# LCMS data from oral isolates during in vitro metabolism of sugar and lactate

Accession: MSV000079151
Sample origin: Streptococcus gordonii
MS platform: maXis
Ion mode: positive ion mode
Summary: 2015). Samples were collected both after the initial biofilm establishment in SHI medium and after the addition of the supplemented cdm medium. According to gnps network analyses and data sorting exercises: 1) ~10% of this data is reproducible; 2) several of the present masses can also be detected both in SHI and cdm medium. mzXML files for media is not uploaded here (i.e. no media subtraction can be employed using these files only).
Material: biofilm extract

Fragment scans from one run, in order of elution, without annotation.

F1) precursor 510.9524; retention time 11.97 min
medium (4–15 %)	384.272,348.279,340.246,454.266,435.283,501.304,182.192,168.174,195.140,329.331,347.840,347.406,369.220
strong (15–50 %)	354.264,356.297,310.311,347.291,328.319,366.261,347.796,266.291
very strong (> 50 %)	510.947

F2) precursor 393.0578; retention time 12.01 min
medium (4–15 %)	360.000,348.155,117.052,349.296,149.020,327.227,188.965,361.996,293.838,175.881,227.071,367.298,189.967,264.273,123.075
strong (15–50 %)	350.305,173.118,351.306,116.053,204.088
very strong (> 50 %)	172.115,393.055

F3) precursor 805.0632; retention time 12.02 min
medium (4–15 %)	435.994,436.987,184.073,472.114
strong (15–50 %)	433.998,116.052,471.103,473.101,173.118
very strong (> 50 %)	432.995,434.992,172.115

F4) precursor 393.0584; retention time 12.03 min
medium (4–15 %)	204.088,173.119,174.112
strong (15–50 %)	116.052,188.967
very strong (> 50 %)	172.115,393.054

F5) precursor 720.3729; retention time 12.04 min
medium (4–15 %)	116.052,204.085,173.115,351.306
strong (15–50 %)	172.114,350.301,394.059,395.050
very strong (> 50 %)	393.055

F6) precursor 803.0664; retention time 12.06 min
medium (4–15 %)	173.118,473.103,435.995,436.996
strong (15–50 %)	471.106,116.053,433.997,184.072
very strong (> 50 %)	432.996,172.115,434.992

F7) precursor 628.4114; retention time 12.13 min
medium (4–15 %)	610.525,625.725,409.156,586.281,607.347,132.986,258.168,489.887,358.835,626.332,226.950
strong (15–50 %)	339.289,340.289,341.246,173.080,309.212,270.980,560.783,287.969,392.931,471.112
very strong (> 50 %)	628.411

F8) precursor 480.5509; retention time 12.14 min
medium (4–15 %)	309.216,172.117,240.954,462.285,341.776,388.863,186.927,193.110,255.928,442.141,413.252,147.113,478.331,163.113,430.501,200.960,256.294,236.857
strong (15–50 %)	439.130,116.051,441.126
very strong (> 50 %)	480.546

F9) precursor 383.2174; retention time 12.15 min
medium (4–15 %)	328.197,340.023,245.966,120.043,310.175,352.017,335.980,381.244,97.063,270.911,217.120,174.173,117.055,174.113,229.925,327.224,329.117,175.115
strong (15–50 %)	173.117,116.054
very strong (> 50 %)	172.114,383.215

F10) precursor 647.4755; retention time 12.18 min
medium (4–15 %)	647.468
strong (15–50 %)	336.258
very strong (> 50 %)	335.255

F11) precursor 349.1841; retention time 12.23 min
medium (4–15 %)	330.227,335.149,327.224,279.192,282.979,308.219,297.916,307.884,329.254,239.166,307.196,347.306,347.239,311.249,282.882,309.214,144.035
very strong (> 50 %)	349.183

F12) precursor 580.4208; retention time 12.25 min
weak (≤ 4 %)	301.292,284.273,254.888,273.258,226.954,131.068,430.915,311.931,578.309,566.539,577.850,536.397,257.018,578.549,249.157,257.264
medium (4–15 %)	564.536,300.288,283.278,565.537
strong (15–50 %)	282.277
very strong (> 50 %)	580.418

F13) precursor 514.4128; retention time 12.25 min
medium (4–15 %)	182.897,226.974,511.515,391.733,479.312,212.143,151.111,135.007,438.017,221.138,184.081,214.247,283.271,457.284,218.915,173.082
strong (15–50 %)	213.243,354.317,476.314,482.296
very strong (> 50 %)	514.410,212.236

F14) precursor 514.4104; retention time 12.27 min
medium (4–15 %)	226.950,247.060,351.842,441.288,258.901,379.982,511.324,175.151,303.174,332.222,475.368,353.127,512.430,392.778
strong (15–50 %)	354.317,355.309,493.250,198.959,430.828
very strong (> 50 %)	514.411,212.233,213.241

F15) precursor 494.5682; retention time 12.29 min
weak (≤ 4 %)	212.238,282.283,435.309
medium (4–15 %)	492.366,336.290,176.051,450.500,196.120,425.298,270.314,288.912,460.251,184.070,220.934,335.294,451.184,220.062,414.969,109.101,362.929,475.320
very strong (> 50 %)	494.565

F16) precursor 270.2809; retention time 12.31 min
medium (4–15 %)	121.100,216.179,133.101,145.097,215.176,243.208,105.064,158.961,217.193,147.116,201.169,185.130,187.147,159.119,161.132,91.051,163.151,172.133,177.164
strong (15–50 %)	156.962,135.115
very strong (> 50 %)	270.279

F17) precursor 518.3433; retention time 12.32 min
medium (4–15 %)	212.234,330.834,516.461,329.211,202.988,289.898,450.761,272.988,212.940,509.205,213.234,479.309,228.897,282.842,476.305,380.960,475.325,450.977,135.002
strong (15–50 %)	516.400
very strong (> 50 %)	518.341,515.386

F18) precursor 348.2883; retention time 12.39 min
strong (15–50 %)	184.070
very strong (> 50 %)	310.222,301.212,309.224,215.110,283.871,207.178,302.180,239.230,346.266,346.309,333.279,327.239,264.963,254.063,335.167,168.094

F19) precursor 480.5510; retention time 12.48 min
medium (4–15 %)	440.138,285.024,172.110,116.054,435.247,443.136,344.852,477.330,447.813,442.135,216.194,242.286,246.132,478.442,150.127,239.255,170.097,415.821,195.126
strong (15–50 %)	441.131
very strong (> 50 %)	480.549,439.133

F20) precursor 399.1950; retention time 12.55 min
medium (4–15 %)	399.191,173.117
strong (15–50 %)	116.052
very strong (> 50 %)	172.115

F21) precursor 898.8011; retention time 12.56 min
medium (4–15 %)	524.607,322.068,399.185,158.963,172.109,239.239,689.130,809.801,135.021,400.206,192.019,302.211,377.211,301.022,270.980,455.897,724.568,174.118,200.951,630.993
strong (15–50 %)	523.597
very strong (> 50 %)	522.596

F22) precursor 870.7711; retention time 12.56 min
medium (4–15 %)	868.576,400.196,496.575,870.779,492.546,612.862,189.091,434.333,466.901,399.192,550.836,496.495,494.377,401.190,756.826
strong (15–50 %)	495.568,172.112
very strong (> 50 %)	494.564

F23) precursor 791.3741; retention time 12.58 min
medium (4–15 %)	135.007,619.542,110.103,185.075,789.295,156.942,138.948,448.171,702.807,380.820,200.949,167.978,413.891,744.786,419.147,417.283,414.410
strong (15–50 %)	417.162,416.166,172.114
very strong (> 50 %)	415.167,184.073

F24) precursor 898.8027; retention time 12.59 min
medium (4–15 %)	524.605,616.198,652.591,554.954,116.051,500.115,617.498,361.032,656.206,172.116,524.064,843.422,525.586,134.999,146.988,216.923,225.065
strong (15–50 %)	270.980,895.712,896.801
very strong (> 50 %)	522.593,523.599

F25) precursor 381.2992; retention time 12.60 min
weak (≤ 4 %)	315.226,185.006,347.325,174.107,245.109,375.688,189.979,171.101
medium (4–15 %)	172.120,218.103,337.174,134.998,138.130,325.226,184.078,371.008,109.107
very strong (> 50 %)	381.297

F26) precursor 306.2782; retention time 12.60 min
weak (≤ 4 %)	222.074
medium (4–15 %)	118.972,304.141,194.041,247.122,205.095
very strong (> 50 %)	306.276

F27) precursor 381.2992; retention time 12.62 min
medium (4–15 %)	363.339,127.109,184.070,118.045,172.112,107.089,316.241,109.105,135.004,315.887,158.961,186.220,243.938,338.249,315.240,263.992,204.090,363.161,176.982,299.250,301.865
very strong (> 50 %)	381.297

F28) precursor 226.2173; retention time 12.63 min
medium (4–15 %)	168.053,167.174,200.971,149.131,165.165,155.115,183.965,143.958,181.021,212.137
very strong (> 50 %)	226.216

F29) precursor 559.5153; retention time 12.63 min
medium (4–15 %)	135.002,133.097,184.884,336.944,490.817,352.891,367.192,88.044,492.313,200.952,259.093,270.977,137.010,557.415,557.508,129.985,269.191
strong (15–50 %)	176.040,257.266,557.560
very strong (> 50 %)	256.262,559.512

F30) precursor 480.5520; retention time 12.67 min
medium (4–15 %)	478.335,441.137,440.135,335.320,442.128,377.313,387.204,415.176,112.117,438.389,140.140,147.113,384.062,217.082,401.766,478.430,135.004,287.042,366.883
strong (15–50 %)	439.128,116.053
very strong (> 50 %)	480.550

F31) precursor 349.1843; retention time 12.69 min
medium (4–15 %)	271.262,264.271,167.988,184.067,272.240,331.302,347.313,329.283,243.851,329.919,311.238,347.157,307.922
very strong (> 50 %)	349.184

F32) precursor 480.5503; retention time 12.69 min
medium (4–15 %)	256.301,444.350,478.434,116.053,424.236,301.216,477.328,217.099,310.831,478.545,287.021,437.176,158.958,415.184,440.319,378.347,253.084,461.366,314.114
strong (15–50 %)	441.131,439.131
very strong (> 50 %)	480.550

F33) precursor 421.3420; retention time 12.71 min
medium (4–15 %)	172.116,400.084,310.316,116.053,234.043,389.071,269.217,216.920,265.274,288.960,391.843,217.096,320.004,380.976,419.192,145.105,188.110,321.083
strong (15–50 %)	382.072,318.006,254.250
very strong (> 50 %)	421.339

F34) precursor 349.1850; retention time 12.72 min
weak (≤ 4 %)	308.181
medium (4–15 %)	184.070,311.245,264.276,98.984,347.291,271.236,191.179,236.961,307.270,308.247,306.896,124.999
very strong (> 50 %)	349.181

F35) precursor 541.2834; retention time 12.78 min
medium (4–15 %)	200.946,336.930,538.671,539.369,135.011,539.538,539.424,311.283,247.889,327.231,538.590,538.532,230.012,268.962,537.605,271.983,471.864,388.855,351.304,356.355,476.318
very strong (> 50 %)	541.281

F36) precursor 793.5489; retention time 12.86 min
medium (4–15 %)	312.043,206.107,425.359,612.567,791.021,184.075,226.958,722.796,789.608,668.498
strong (15–50 %)	726.562,543.489,146.981,791.554,667.488,358.307,727.554,590.418,147.986
very strong (> 50 %)	725.555,542.485,666.475

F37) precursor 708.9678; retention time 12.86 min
medium (4–15 %)	217.105,652.083,124.999,705.453,226.952,686.385,595.861,662.753,185.075,356.277,675.624,282.875,576.831,446.857,242.938,351.297
strong (15–50 %)	705.581,186.076,706.572,357.352
very strong (> 50 %)	708.963,184.073

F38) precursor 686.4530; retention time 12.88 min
medium (4–15 %)	226.953,684.426,654.922,280.881,150.129,228.236,521.503,441.267,107.960,617.483,683.473,284.102,378.336,445.290,548.836,560.322,619.521,616.865,170.050,396.926,629.509
very strong (> 50 %)	686.451

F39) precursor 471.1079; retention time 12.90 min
medium (4–15 %)	227.073,469.355,338.832,171.106,336.992,175.109,432.263,128.138,336.939,173.120,259.282,431.204,289.048,174.110,265.958,199.122,201.011
strong (15–50 %)	172.117,431.166,432.163
very strong (> 50 %)	471.104,116.052

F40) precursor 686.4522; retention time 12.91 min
medium (4–15 %)	255.146,226.953,431.175,129.066,684.583,683.620,285.964,620.524,299.102,150.127,104.110,675.977,218.921,621.149,684.541,184.071,217.102,265.971,653.615
strong (15–50 %)	684.625,602.761
very strong (> 50 %)	686.454

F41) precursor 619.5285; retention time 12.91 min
medium (4–15 %)	455.996,617.469,310.014,415.978,173.118,289.938,413.974,395.959,371.966,411.987,135.118
strong (15–50 %)	540.007,172.113,558.014,174.109,475.993,393.967,331.953,373.956,323.256,617.509
very strong (> 50 %)	619.528

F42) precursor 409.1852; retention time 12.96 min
medium (4–15 %)	173.120,205.088,264.269,128.140,369.278,174.116,243.227,216.185,148.022,177.164,320.299,175.115,303.181,106.072,135.005,206.092,294.893,341.246
strong (15–50 %)	116.051,204.087,184.076
very strong (> 50 %)	172.114

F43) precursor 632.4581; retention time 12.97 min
medium (4–15 %)	226.951,355.104,194.007,362.919,295.089,276.207,630.499,502.263,229.029,336.224,403.139,446.870,158.961,173.074,598.867,422.311,629.444,111.116,276.939
strong (15–50 %)	257.267
very strong (> 50 %)	256.262,632.458

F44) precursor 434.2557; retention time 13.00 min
medium (4–15 %)	184.888,168.999,166.984,125.006,135.014,191.992,397.188,169.990,361.176,126.020,199.091,249.203,268.259,131.090,279.166,181.983,229.270,184.078,226.950,253.023
very strong (> 50 %)	167.992,434.256

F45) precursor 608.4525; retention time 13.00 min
medium (4–15 %)	323.137,371.100,473.101,311.309,374.312,270.980,283.249,241.106,272.253,606.397,571.380,200.952,279.781,405.857
strong (15–50 %)	606.889,606.592,483.280,95.052,150.124,226.954,165.959
very strong (> 50 %)	608.447

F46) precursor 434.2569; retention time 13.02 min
medium (4–15 %)	184.889,168.996,206.150,363.794,393.318,184.067,416.239,431.290,136.017,226.956,391.294,227.069,265.199,190.099,253.156,299.209,268.284,397.069,169.991
strong (15–50 %)	166.986
very strong (> 50 %)	434.255,167.993

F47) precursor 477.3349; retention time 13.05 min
medium (4–15 %)	475.385,270.973,177.093,217.109,444.190,121.068,169.993,360.151,417.339,435.383,223.158,403.819,434.263,107.048,248.065,393.069,272.147,427.315,218.106
strong (15–50 %)	475.322,475.107
very strong (> 50 %)	477.330

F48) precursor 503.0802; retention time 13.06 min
medium (4–15 %)	503.077,173.117
strong (15–50 %)	116.053
very strong (> 50 %)	172.115

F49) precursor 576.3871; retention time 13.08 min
medium (4–15 %)	319.295,573.482,509.232,538.420,574.524,194.121,286.310,276.188,320.306,532.187,407.089,531.448,574.759
strong (15–50 %)	574.457,573.450,256.262,440.924,537.310,533.377,574.267,257.263
very strong (> 50 %)	576.381

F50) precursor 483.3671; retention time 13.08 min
medium (4–15 %)	480.456,150.132,211.144,481.350,200.196,165.017,282.260,118.052,418.280,445.350,439.133,480.352,481.265,277.923,310.305,441.296,348.319,442.338
strong (15–50 %)	480.549,236.062
very strong (> 50 %)	483.366,481.552

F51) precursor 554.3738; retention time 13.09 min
medium (4–15 %)	552.448,172.107,552.400,552.628,313.271,333.152,552.267,327.232,150.127,135.002,133.087,226.950,515.349,256.267,283.978,535.546,544.688,551.884,203.905
strong (15–50 %)	551.631,551.532
very strong (> 50 %)	554.370

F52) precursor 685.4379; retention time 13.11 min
weak (≤ 4 %)	332.335,356.137,496.407,619.607,604.864,683.612,683.935,319.260,681.576,357.204,175.120,532.955,433.323,656.171
medium (4–15 %)	228.230,619.516,682.636,365.307,217.110,265.958,150.130
very strong (> 50 %)	685.436

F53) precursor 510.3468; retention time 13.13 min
medium (4–15 %)	508.477,507.350,439.384,117.063,171.062,375.954,122.064,271.318,273.950,287.146,116.053,212.233,494.391,421.371,270.319,282.313,471.106,508.327,508.373,172.112
very strong (> 50 %)	510.344,508.581

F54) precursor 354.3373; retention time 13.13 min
medium (4–15 %)	313.281,184.072,266.279,343.286,125.003,265.268,313.250,97.096,135.007,185.072,186.076,352.353,99.061,338.341,124.109,147.084,295.290,109.099,158.961,216.922
strong (15–50 %)	264.264
very strong (> 50 %)	354.335

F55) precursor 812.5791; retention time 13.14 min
medium (4–15 %)	151.131
strong (15–50 %)	184.074
very strong (> 50 %)	150.128

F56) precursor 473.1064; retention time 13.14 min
medium (4–15 %)	200.861,471.336,265.962,342.317,470.368,339.264,458.280,471.458,432.946,177.082,129.140,288.031,128.145
strong (15–50 %)	116.054,172.113,200.951,270.974,336.922,471.241,471.055
very strong (> 50 %)	473.103,471.102

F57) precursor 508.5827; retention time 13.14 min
medium (4–15 %)	329.236,315.183,255.152,319.000,135.004,101.112,484.266,270.306,333.277,238.163,245.941,255.247,133.101,505.449,455.290,159.152,175.107,482.332,506.568
strong (15–50 %)	118.047,506.475
very strong (> 50 %)	508.581

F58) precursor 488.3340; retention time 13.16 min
medium (4–15 %)	420.885,445.319,478.850,463.351,474.201,151.028,445.260,486.329,486.361,150.129,200.955,149.949,236.918,134.090,464.329,158.962,150.097,446.269,284.260
strong (15–50 %)	226.948,352.904
very strong (> 50 %)	488.330

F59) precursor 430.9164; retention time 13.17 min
medium (4–15 %)	428.430,184.072,196.993,227.958,252.884,428.373,308.296,227.076,294.935,175.099,344.234,362.922,228.148,167.992,264.270,389.287,428.336,413.191
strong (15–50 %)	158.965,429.337
very strong (> 50 %)	226.950

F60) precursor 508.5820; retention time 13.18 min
medium (4–15 %)	505.459,506.562,234.035,256.303,150.132,110.092,259.237,488.985,505.516,416.166,271.987,452.331,467.387,239.957,271.157,308.957,395.809,302.935,489.222,167.996
strong (15–50 %)	506.489
very strong (> 50 %)	508.579
